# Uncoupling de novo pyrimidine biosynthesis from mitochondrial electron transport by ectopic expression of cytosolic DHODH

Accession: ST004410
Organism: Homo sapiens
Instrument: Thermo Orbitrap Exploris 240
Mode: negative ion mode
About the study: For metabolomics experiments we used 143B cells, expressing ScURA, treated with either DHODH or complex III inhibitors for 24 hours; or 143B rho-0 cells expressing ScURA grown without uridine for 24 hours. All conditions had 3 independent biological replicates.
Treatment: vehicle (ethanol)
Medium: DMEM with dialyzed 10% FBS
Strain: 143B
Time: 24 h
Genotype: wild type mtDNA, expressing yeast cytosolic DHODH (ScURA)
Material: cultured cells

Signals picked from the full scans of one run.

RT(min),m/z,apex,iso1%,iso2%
11.92,61.007,1.7e5,-,-
11.94,196.895,9.8e5,-,-
11.94,60.999,3.4e5,-,-
11.94,61.004,2.5e5,-,-
11.94,281.161,1.9e5,-,-
11.95,61.000,4.6e5,-,-
11.95,547.014,2.2e5,-,-
11.95,192.023,1.9e5,-,-
11.97,60.969,2.0e5,-,-
11.97,111.009,1.9e5,-,-
11.97,235.171,1.0e5,-,-
11.98,386.044,1.9e5,-,-
12.00,60.009,5.8e5,-,-
12.00,213.150,2.4e5,-,-
12.00,103.999,1.9e5,-,-
12.03,212.912,1.5e5,-,-
12.04,344.318,4.3e5,-,-
12.04,285.271,2.2e5,-,-
12.06,196.939,1.5e6,-,-
12.06,226.864,4.5e5,-,-
12.06,60.986,4.4e5,-,-
12.06,388.867,1.9e5,-,-
12.06,283.192,1.3e5,-,-
12.08,61.000,5.8e5,-,-
12.08,416.866,2.1e5,-,-
12.09,372.890,3.1e5,-,-
12.09,392.876,1.8e5,-,-
12.12,199.000,2.0e5,-,-
12.12,166.994,1.5e5,-,-
12.14,548.854,1.9e5,-,-
12.15,87.045,1.8e5,-,-
12.15,82.030,1.6e5,-,-
12.17,185.082,2.0e5,-,-
12.17,89.043,1.8e5,-,-
12.17,283.260,1.3e5,-,-
12.17,102.056,1.3e5,-,-
12.19,60.996,8.3e5,-,-
12.19,90.971,2.2e5,-,-
12.19,71.014,1.7e5,-,-
12.20,234.923,3.9e5,-,-
12.20,96.960,2.4e5,-,-
12.22,60.999,5.7e5,-,-
12.22,60.986,5.7e5,-,-
12.22,100.986,2.2e5,-,-
12.23,156.946,1.6e6,-,-
12.23,351.923,2.4e5,-,-
12.23,270.869,1.3e5,-,-
12.25,394.871,1.8e5,-,-
12.26,84.009,2.6e5,-,-
12.26,448.897,2.1e5,-,-
12.28,61.000,5.9e5,-,-
12.28,89.024,4.9e5,-,-
12.28,430.993,2.3e5,-,-
12.29,272.888,1.7e5,-,-
12.33,372.890,3.1e5,-,-
12.33,111.009,1.5e5,-,-
12.33,254.221,1.4e5,-,-
12.34,185.082,1.3e5,-,-
12.36,213.150,2.1e5,-,-
12.37,184.961,2.2e5,-,-
12.37,548.854,1.6e5,-,-
12.39,162.982,3.0e5,-,-
12.39,205.160,1.7e5,-,-
12.42,351.923,2.2e5,-,-
12.42,63.809,1.3e5,-,-
12.44,60.009,6.9e5,-,-
12.44,216.925,2.4e5,-,-
12.44,352.924,2.3e5,-,-
12.44,60.998,2.0e5,-,-
12.45,213.186,2.6e5,-,-
12.45,392.876,2.3e5,-,-
12.48,255.224,2.0e5,-,-
12.48,407.838,1.4e5,-,-
12.48,171.066,1.4e5,-,-
12.48,212.913,1.3e5,-,-
12.50,227.992,2.2e5,-,-
12.51,199.170,7.1e5,-,-
12.51,115.076,1.5e5,-,-
12.51,256.233,8.8e4,-,-
12.53,71.014,1.8e5,-,-
12.53,448.897,1.7e5,-,-
12.54,89.043,2.3e5,-,-
12.54,131.071,1.5e5,-,-
12.56,184.961,2.3e5,-,-
12.56,269.249,2.2e5,-,-
12.58,143.108,1.7e5,-,-
12.59,98.967,4.2e5,-,-
12.59,176.961,3.1e5,-,-
12.59,166.994,1.6e5,-,-
12.61,226.862,4.9e5,-,-
12.61,406.840,2.5e5,-,-
12.61,255.224,2.4e5,-,-
12.61,550.842,1.5e5,-,-
12.61,550.830,1.5e5,-,-
12.62,230.914,2.9e5,-,-
12.62,388.876,1.5e5,-,-
12.62,100.040,9.9e4,-,-
12.64,428.822,1.9e5,-,-
12.65,60.009,5.4e5,-,-
12.65,407.837,1.8e5,-,-
12.65,105.056,1.1e5,-,-
12.67,60.986,6.4e5,-,-
12.67,227.165,1.4e5,-,-
12.68,196.895,5.8e5,-,-
12.68,61.000,5.0e5,-,-
12.68,90.934,2.4e5,-,-
12.68,165.041,1.8e5,-,-
12.68,88.040,1.1e5,-,-
12.70,275.882,3.2e5,-,-
12.70,239.140,2.3e5,-,-
12.70,416.866,2.0e5,-,-
12.70,129.092,1.0e5,-,-
12.72,87.045,1.8e5,-,-
12.72,254.221,9.0e4,-,-
12.73,84.009,2.7e5,-,-
12.75,85.030,1.6e5,-,-
12.75,88.004,1.3e5,-,-
12.78,281.161,2.3e5,-,-
12.79,131.035,2.0e5,-,-
12.83,428.821,1.7e5,-,-
12.86,175.960,2.9e5,-,-
12.86,392.876,2.3e5,-,-
12.86,388.867,2.3e5,-,-
12.87,100.986,1.9e5,-,-
12.87,294.916,1.9e5,-,-
12.89,582.804,1.9e5,-,-
12.89,131.071,1.8e5,-,-
12.89,111.009,1.7e5,-,-
12.89,448.897,1.5e5,-,-
12.89,113.024,1.3e5,-,-
12.90,60.009,7.8e5,-,-
12.90,185.155,1.8e5,-,-
12.90,89.043,1.3e5,-,-
12.95,272.934,3.7e5,-,-
12.97,116.929,1.1e6,-,-
12.97,194.906,8.3e5,-,-
12.97,88.040,1.2e5,-,-
12.98,226.864,4.7e5,-,-
12.98,406.840,3.5e5,-,-
12.98,548.854,2.2e5,-,-
12.98,99.009,1.3e5,-,-
12.98,129.092,1.3e5,-,-
12.98,118.993,1.2e5,-,-
13.00,227.992,1.7e5,-,-
13.06,60.986,5.3e5,-,-
13.06,61.004,2.6e5,-,-
13.06,823.801,1.4e5,-,-
13.06,115.076,1.3e5,-,-
13.08,96.960,2.1e5,-,-
13.08,812.812,1.8e5,-,-
13.08,102.056,1.4e5,-,-
13.11,199.000,2.0e5,-,-
13.11,87.045,1.8e5,-,-
13.11,71.014,1.2e5,-,-
13.14,61.000,5.4e5,-,-
13.15,272.924,8.4e5,-,-
13.15,94.991,2.5e5,-,-
13.15,394.871,2.4e5,-,-
13.15,410.849,2.0e5,-,-
13.17,78.959,4.5e5,-,-
13.17,248.887,2.9e5,-,-
13.17,213.186,2.2e5,-,-
13.17,636.848,1.8e5,-,-
13.17,171.066,1.5e5,-,-
13.18,430.993,2.3e5,-,-
13.18,416.866,2.1e5,-,-
13.18,252.934,1.1e5,-,-
13.20,214.937,4.0e5,-,-
13.22,269.249,2.9e5,-,-
13.22,647.838,2.1e5,-,-
13.23,60.009,8.7e5,-,-
13.23,199.170,6.3e5,-,-
13.25,285.271,2.6e5,-,-
13.26,213.150,2.0e5,-,-
13.26,212.913,1.7e5,-,-
13.26,281.161,1.6e5,-,-
13.28,702.848,2.9e5,-,-
13.28,550.842,2.4e5,-,-
13.28,115.004,1.5e5,-,-
13.28,564.830,1.3e5,-,-
13.31,96.970,7.6e5,-,-
13.31,90.971,2.4e5,-,-
13.33,128.997,1.8e5,-,-
13.34,63.808,1.7e5,-,-
13.34,583.802,1.7e5,-,-
13.36,659.813,1.5e5,-,-
13.37,430.993,1.7e5,-,-
13.39,75.009,6.1e5,-,-
13.40,572.824,2.3e5,-,-
13.42,60.996,4.1e5,-,-
13.42,428.822,1.6e5,-,-
13.42,61.004,1.6e5,-,-
13.43,185.155,1.9e5,-,-
13.43,768.794,1.7e5,-,-
13.45,234.936,3.0e5,-,-
13.47,194.906,1.2e6,-,-
13.47,60.986,5.7e5,-,-
13.47,60.999,5.4e5,-,-
13.47,94.991,1.6e5,-,-
13.48,374.878,3.3e5,-,-
13.48,352.924,2.7e5,-,-
13.48,143.071,2.7e5,-,-
13.48,392.876,1.9e5,-,-
13.48,218.921,1.9e5,-,-
13.48,410.849,1.6e5,-,-
13.48,713.839,1.6e5,-,-
13.50,128.997,2.6e5,-,-
13.50,128.035,2.1e5,-,-
13.50,175.933,1.9e5,-,-
13.50,407.838,1.8e5,-,-
13.51,448.897,1.8e5,-,-
13.53,735.821,1.7e5,-,-
13.54,60.986,6.5e5,-,-
13.54,216.925,3.0e5,-,-
13.54,256.241,1.9e5,-,-
13.54,87.045,1.9e5,-,-
13.56,812.812,1.5e5,-,-
13.57,90.971,1.3e5,-,-
13.59,191.020,9.8e5,-,-
13.59,564.831,2.1e5,-,-
13.59,129.092,1.3e5,-,-
13.61,724.831,4.7e5,-,-
13.61,430.993,2.2e5,-,-
13.61,85.030,1.9e5,-,-
13.61,96.009,1.3e5,-,-
13.61,131.071,1.2e5,-,-
13.62,98.025,4.0e5,-,-
13.62,61.004,1.5e5,-,-
13.62,582.804,1.5e5,-,-
13.64,570.836,1.6e5,-,-
13.67,239.140,2.4e5,-,-
13.67,281.161,2.0e5,-,-
13.68,90.971,2.1e5,-,-
13.68,105.056,1.2e5,-,-
13.70,410.849,2.5e5,-,-
13.70,61.005,1.8e5,-,-
13.71,428.822,2.4e5,-,-
13.71,394.872,1.7e5,-,-
13.73,165.041,2.0e5,-,-
13.75,344.319,1.3e5,-,-
13.76,658.830,2.2e5,-,-
13.78,388.867,2.8e5,-,-
13.78,834.794,1.6e5,-,-
13.79,735.819,1.9e5,-,-
13.81,101.061,1.4e6,-,-
13.81,60.981,1.8e5,-,-
13.82,60.986,6.3e5,-,-
13.82,823.801,1.3e5,-,-
13.84,702.849,2.8e5,-,-
13.86,60.999,4.8e5,-,-
13.86,128.997,1.7e5,-,-
13.86,63.809,1.2e5,-,-
13.87,116.929,1.0e6,-,-
13.87,205.160,1.6e5,-,-
13.89,550.842,1.8e5,-,-
13.89,128.035,1.7e5,-,-
13.89,407.838,1.4e5,-,-
13.90,86.975,5.8e5,-,-
13.90,184.961,2.1e5,-,-
13.90,213.150,2.1e5,-,-
13.90,331.000,1.4e5,-,-
13.93,60.986,5.9e5,-,-
13.93,647.839,1.8e5,-,-
13.93,658.829,1.7e5,-,-
13.95,96.970,7.5e5,-,-
13.95,60.987,5.1e5,-,-
13.95,285.271,2.3e5,-,-
13.95,213.186,2.3e5,-,-
13.97,60.999,4.4e5,-,-
13.97,94.991,1.7e5,-,-
13.98,89.043,2.2e5,-,-
13.98,115.076,1.5e5,-,-
14.00,570.848,8.1e5,-,-
14.00,255.224,2.5e5,-,-
14.00,71.014,1.7e5,-,-
14.01,583.801,1.3e5,-,-
14.03,143.108,1.5e5,-,-
14.04,199.134,2.7e5,-,-
14.04,636.848,1.8e5,-,-
14.04,572.825,1.5e5,-,-
14.06,428.822,1.7e5,-,-
14.06,90.971,1.5e5,-,-
14.07,143.071,2.9e5,-,-
14.09,74.025,2.4e5,-,-
14.11,60.999,5.1e5,-,-
14.11,746.813,4.3e5,-,-
14.12,394.884,1.0e6,-,-
14.12,84.009,1.3e5,-,-
14.14,768.794,2.7e5,-,-
14.14,128.035,1.7e5,-,-
14.14,87.045,1.3e5,-,-
14.15,592.830,5.5e5,-,-
14.17,614.812,4.6e5,-,-
14.17,61.006,1.4e5,-,-
14.18,636.794,5.3e5,-,-
14.18,166.994,1.7e5,-,-
14.20,416.866,9.6e5,-,-
14.20,438.848,7.2e5,-,-
14.20,478.840,3.7e5,-,-
14.21,460.830,4.1e5,-,-
14.21,566.794,3.6e5,-,-
14.21,544.812,3.0e5,-,-
14.21,392.857,1.5e5,-,-
14.23,452.831,7.3e5,-,-
14.23,399.848,4.3e5,-,-
14.23,388.857,4.0e5,-,-
14.23,302.890,3.5e5,-,-
14.25,525.809,5.7e5,-,-
14.25,419.844,5.1e5,-,-
14.25,194.906,4.3e5,-,-
14.25,346.866,4.2e5,-,-
14.25,520.803,4.0e5,-,-
14.25,366.862,3.5e5,-,-
14.25,320.885,3.2e5,-,-
14.25,770.724,2.6e5,-,-
14.25,239.140,2.3e5,-,-
14.25,338.897,1.7e5,-,-
14.25,606.787,1.6e5,-,-
14.26,558.795,7.1e5,-,-
14.26,505.813,6.3e5,-,-
14.26,664.760,5.0e5,-,-
14.26,611.778,3.6e5,-,-
14.26,287.899,3.0e5,-,-
14.26,213.150,2.1e5,-,-
14.28,188.939,1.3e6,-,-
14.28,426.849,1.3e6,-,-
14.28,340.881,8.5e5,-,-
14.28,446.845,8.3e5,-,-
14.28,658.774,6.8e5,-,-
14.28,605.792,6.6e5,-,-
14.28,60.986,5.5e5,-,-
14.28,578.792,5.1e5,-,-
14.28,631.774,3.5e5,-,-
14.28,717.742,2.2e5,-,-
14.28,684.756,1.9e5,-,-
14.29,585.796,9.4e5,-,-
14.29,691.760,8.6e5,-,-
14.29,552.810,7.6e5,-,-
14.29,744.743,6.3e5,-,-
14.29,678.770,2.4e5,-,-
14.31,638.778,8.1e5,-,-
14.31,736.082,5.9e5,-,-
14.31,700.761,5.3e5,-,-
14.31,749.413,4.4e5,-,-
14.31,764.738,3.8e5,-,-
14.31,788.725,3.4e5,-,-
14.31,174.959,2.0e5,-,-
14.31,94.992,1.7e5,-,-
14.31,733.751,1.5e5,-,-
14.32,711.756,4.7e5,-,-
14.32,806.725,4.3e5,-,-
14.32,784.735,4.1e5,-,-
14.32,850.706,2.8e5,-,-
14.32,630.117,2.2e5,-,-
14.34,817.720,2.4e5,-,-
14.36,236.931,1.3e6,-,-
14.36,714.091,3.2e5,-,-
14.36,627.787,2.4e5,-,-
14.37,218.921,5.7e5,-,-
14.40,825.059,4.4e5,-,-
14.40,767.748,3.5e5,-,-
14.42,228.938,6.1e5,-,-
14.42,86.975,6.1e5,-,-
14.43,83.724,2.9e5,-,-
14.45,324.885,4.2e5,-,-
14.45,711.434,4.2e5,-,-
14.45,124.002,3.5e5,-,-
14.45,404.870,3.2e5,-,-
14.46,60.990,5.9e5,-,-
14.48,426.849,1.3e6,-,-
14.48,364.877,1.3e6,-,-
14.48,446.845,1.2e6,-,-
14.48,430.849,1.0e6,-,-
14.48,866.717,8.4e5,-,-
14.48,61.000,6.6e5,-,-
14.48,286.891,4.4e5,-,-
14.48,270.942,3.0e5,-,-
14.49,479.831,1.2e6,-,-
14.49,296.908,8.1e5,-,-
14.49,655.790,7.9e5,-,-
14.49,228.924,7.2e5,-,-
14.49,320.885,5.7e5,-,-
14.49,822.753,4.9e5,-,-
14.49,674.797,4.8e5,-,-
14.49,586.817,4.5e5,-,-
14.49,102.990,4.3e5,-,-
14.49,83.724,3.9e5,-,-
14.51,335.398,1.2e6,-,-
14.51,387.878,1.2e6,-,-
14.51,825.060,1.1e6,-,-
14.51,825.227,1.0e6,-,-
14.51,470.841,9.4e5,-,-
14.51,303.909,8.7e5,-,-
14.51,521.823,7.0e5,-,-
14.51,895.368,6.8e5,-,-
14.51,782.077,6.7e5,-,-
14.51,91.637,5.8e5,-,-
14.51,845.392,5.5e5,-,-
14.51,100.218,4.9e5,-,-
14.51,287.899,4.6e5,-,-
